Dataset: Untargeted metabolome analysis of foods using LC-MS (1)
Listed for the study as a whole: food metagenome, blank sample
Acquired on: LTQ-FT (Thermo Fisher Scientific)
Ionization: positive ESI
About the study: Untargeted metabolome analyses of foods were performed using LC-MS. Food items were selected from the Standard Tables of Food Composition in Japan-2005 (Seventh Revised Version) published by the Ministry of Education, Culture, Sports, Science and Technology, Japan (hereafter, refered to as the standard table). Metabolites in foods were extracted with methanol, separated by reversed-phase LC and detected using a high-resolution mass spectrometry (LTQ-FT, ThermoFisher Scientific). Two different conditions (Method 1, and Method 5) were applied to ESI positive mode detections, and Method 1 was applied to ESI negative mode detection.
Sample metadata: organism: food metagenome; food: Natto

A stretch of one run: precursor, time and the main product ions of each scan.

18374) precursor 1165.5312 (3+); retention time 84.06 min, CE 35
strong (>30%): 1873.112 1930.996 1939.283 1943.047 1951.980 1981.191 1991.181
medium (5-30%): 1839.526 1902.063 1924.330 1933.188 1940.283 1947.604 1958.519 1965.539 1966.915 1976.102 1998.497

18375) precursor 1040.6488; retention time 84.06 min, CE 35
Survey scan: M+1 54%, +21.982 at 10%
strong (>30%): 683.532 763.161 986.115
medium (5-30%): 372.882 375.252 377.415 711.631 1006.361

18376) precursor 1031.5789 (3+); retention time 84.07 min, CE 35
strong (>30%): 1933.975 1949.021 1978.506
medium (5-30%): 1864.904 1865.827 1877.425 1909.641 1911.468 1941.840 1954.232 1958.738 1970.146 1983.011 1987.045 1988.824 1994.989 1998.017 1999.778

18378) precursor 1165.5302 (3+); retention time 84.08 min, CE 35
strong (>30%): 1936.341 1979.244 1991.496
medium (5-30%): 1927.352 1928.488 1951.255 1963.504 1967.010 1968.588 1971.624
weak (<5%): 1844.916 1888.674 1943.382

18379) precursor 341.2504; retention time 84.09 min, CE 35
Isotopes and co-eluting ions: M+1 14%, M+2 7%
strong (>30%): 323.277
medium (5-30%): 217.190 247.233
weak (<5%): 149.115

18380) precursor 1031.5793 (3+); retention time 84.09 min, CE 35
strong (>30%): 1945.920 1947.508 1956.481
medium (5-30%): 1848.427 1903.156 1929.881 1940.033 1941.987 1944.248 1959.256 1961.092 1965.481 1973.181 1979.191 1980.226 1987.667 1993.096 1999.111

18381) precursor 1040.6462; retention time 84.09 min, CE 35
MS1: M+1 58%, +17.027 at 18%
strong (>30%): 561.480 631.438 683.835 685.434 740.350 951.472 977.876 1005.372 1022.258

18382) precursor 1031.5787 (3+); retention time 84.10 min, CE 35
strong (>30%): 1956.493 1964.973 1986.133 1992.522 1994.427
medium (5-30%): 1856.683 1888.092 1892.464 1902.651 1923.186 1946.556 1950.115 1967.924 1976.434 1980.439 1991.554 1996.187 1997.168

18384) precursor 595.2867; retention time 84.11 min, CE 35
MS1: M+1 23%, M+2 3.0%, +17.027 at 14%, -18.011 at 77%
strong (>30%): 335.368 577.303
medium (5-30%): 308.199 422.250 437.423 445.036 462.964 472.887 506.286 509.078 520.648 524.642 527.061 528.939 535.522 538.357 559.238 586.313

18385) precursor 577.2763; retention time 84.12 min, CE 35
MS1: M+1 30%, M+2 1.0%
strong (>30%): 335.380 559.276
medium (5-30%): 243.275 317.312 415.293
weak (<5%): 423.421

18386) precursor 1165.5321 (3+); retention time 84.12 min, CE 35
strong (>30%): 1867.483 1971.191 1976.880 1996.818
medium (5-30%): 1851.291 1862.323 1914.726 1937.953 1939.831 1940.644 1951.467 1953.949 1963.410 1965.555 1975.386 1980.794 1989.847 1998.599

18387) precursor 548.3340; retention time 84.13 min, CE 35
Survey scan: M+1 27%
strong (>30%): 212.080 530.490
medium (5-30%): 264.154 301.343 399.272 407.867 417.424 482.162 483.568 490.396 499.465 511.538 513.045 516.011 529.619 531.490 539.192
weak (<5%): 514.998

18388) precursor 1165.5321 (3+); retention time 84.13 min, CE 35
strong (>30%): 1922.854 1958.333 1970.450 1975.792
medium (5-30%): 1839.627 1887.172 1902.228 1940.832 1949.267 1951.995 1980.824 1983.287 1987.178 1990.740 1992.097 1992.731 1995.792 1999.585

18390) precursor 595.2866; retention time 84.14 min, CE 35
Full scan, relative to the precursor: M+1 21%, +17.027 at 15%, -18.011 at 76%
strong (>30%): 335.349 449.768 503.370 577.260
medium (5-30%): 224.887 261.212 276.901 345.379 373.922 381.382 415.489 423.429 521.176 549.237

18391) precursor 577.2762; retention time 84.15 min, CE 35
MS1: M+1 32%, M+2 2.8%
strong (>30%): 335.292 559.206
medium (5-30%): 243.301 261.296 317.241 353.299 415.125 423.398
weak (<5%): 438.878

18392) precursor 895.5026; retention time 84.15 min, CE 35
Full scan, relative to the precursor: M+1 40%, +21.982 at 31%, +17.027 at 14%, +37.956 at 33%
strong (>30%): 601.573 656.093
medium (5-30%): 651.204 672.202

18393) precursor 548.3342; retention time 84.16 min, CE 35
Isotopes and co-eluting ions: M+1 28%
strong (>30%): 212.074 337.331
medium (5-30%): 530.252 538.720

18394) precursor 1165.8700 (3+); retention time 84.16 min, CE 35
strong (>30%): 1923.599 1933.988 1950.825 1960.315 1963.339 1964.586 1975.263 1983.782
medium (5-30%): 1890.950 1920.921 1922.492 1938.245 1947.219 1956.494 1967.580 1973.609 1978.721 1981.077

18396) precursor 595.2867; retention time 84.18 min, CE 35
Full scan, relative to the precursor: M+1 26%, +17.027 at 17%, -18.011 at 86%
strong (>30%): 335.261 559.282 577.311
medium (5-30%): 280.318 406.912 435.336 464.502 471.465 472.081 486.657 508.481 519.388 546.451 550.727 553.192 556.870 575.482 576.369

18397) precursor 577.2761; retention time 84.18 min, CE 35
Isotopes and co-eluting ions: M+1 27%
strong (>30%): 335.375 559.225
medium (5-30%): 243.049 261.194 317.157 415.272 423.367
weak (<5%): 466.462

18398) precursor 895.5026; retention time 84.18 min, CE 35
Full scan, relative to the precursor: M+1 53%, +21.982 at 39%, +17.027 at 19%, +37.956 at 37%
strong (>30%): 376.217 386.666 511.677 583.430 636.325 708.475 709.372 781.651 812.343 840.468 849.732 860.681 877.719
medium (5-30%): 591.662 748.684 756.800 837.091 863.630

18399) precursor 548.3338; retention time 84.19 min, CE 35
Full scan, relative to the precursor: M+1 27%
strong (>30%): 337.325
medium (5-30%): 212.064 530.233

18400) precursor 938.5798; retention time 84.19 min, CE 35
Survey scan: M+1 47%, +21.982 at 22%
strong (>30%): 685.455 920.450
medium (5-30%): 441.332 498.235 554.382 579.257 667.535 779.535 807.488 825.435
weak (<5%): 694.557 712.232

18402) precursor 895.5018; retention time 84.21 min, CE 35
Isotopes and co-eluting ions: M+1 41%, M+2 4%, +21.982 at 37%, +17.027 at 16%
strong (>30%): 534.159 536.109 565.956 633.870 660.598 681.161 800.591 817.684 820.609 839.496
medium (5-30%): 696.172 811.664

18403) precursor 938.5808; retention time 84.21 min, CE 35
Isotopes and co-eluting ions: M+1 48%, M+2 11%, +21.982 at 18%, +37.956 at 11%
strong (>30%): 685.491 920.687
medium (5-30%): 480.395 498.284 597.298 667.504 710.587 779.343 789.457 807.338 825.430 920.031
weak (<5%): 423.107 552.464 849.675

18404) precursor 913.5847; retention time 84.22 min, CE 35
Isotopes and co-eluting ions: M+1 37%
strong (>30%): 521.240 572.570 601.722 639.121 667.345 739.756 747.828 782.472 803.544 895.051 895.662
medium (5-30%): 285.196 631.380 877.489

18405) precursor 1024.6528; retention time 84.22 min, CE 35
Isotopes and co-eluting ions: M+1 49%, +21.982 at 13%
strong (>30%): 685.539 1006.478
medium (5-30%): 453.320 536.442 554.396 572.183 584.461 665.446 667.872 691.542 762.435 780.278 796.906 808.311 911.333 980.641 988.621 1009.606

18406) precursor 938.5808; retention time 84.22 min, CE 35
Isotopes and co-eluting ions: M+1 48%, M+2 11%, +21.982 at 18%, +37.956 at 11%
strong (>30%): 685.638 686.598 808.565 826.644 921.122 921.734
medium (5-30%): 441.287 488.376 537.495 669.599 694.567 709.583 780.390 827.329 850.782 866.071 903.351 911.406

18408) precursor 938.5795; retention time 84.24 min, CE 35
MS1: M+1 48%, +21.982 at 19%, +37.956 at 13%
strong (>30%): 685.507 920.622
medium (5-30%): 441.234 498.449 554.436 579.215 597.375 667.683 710.522 779.153 807.460 825.397 865.276 879.458
weak (<5%): 423.427 648.329 694.726 712.485

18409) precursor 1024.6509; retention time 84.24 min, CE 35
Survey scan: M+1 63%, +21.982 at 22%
strong (>30%): 685.463 1006.592
medium (5-30%): 339.944 423.439 452.888 526.483 536.037 661.290 665.369 667.620 865.474 875.716 893.524 911.694 1000.676
weak (<5%): 617.553 794.353 964.635
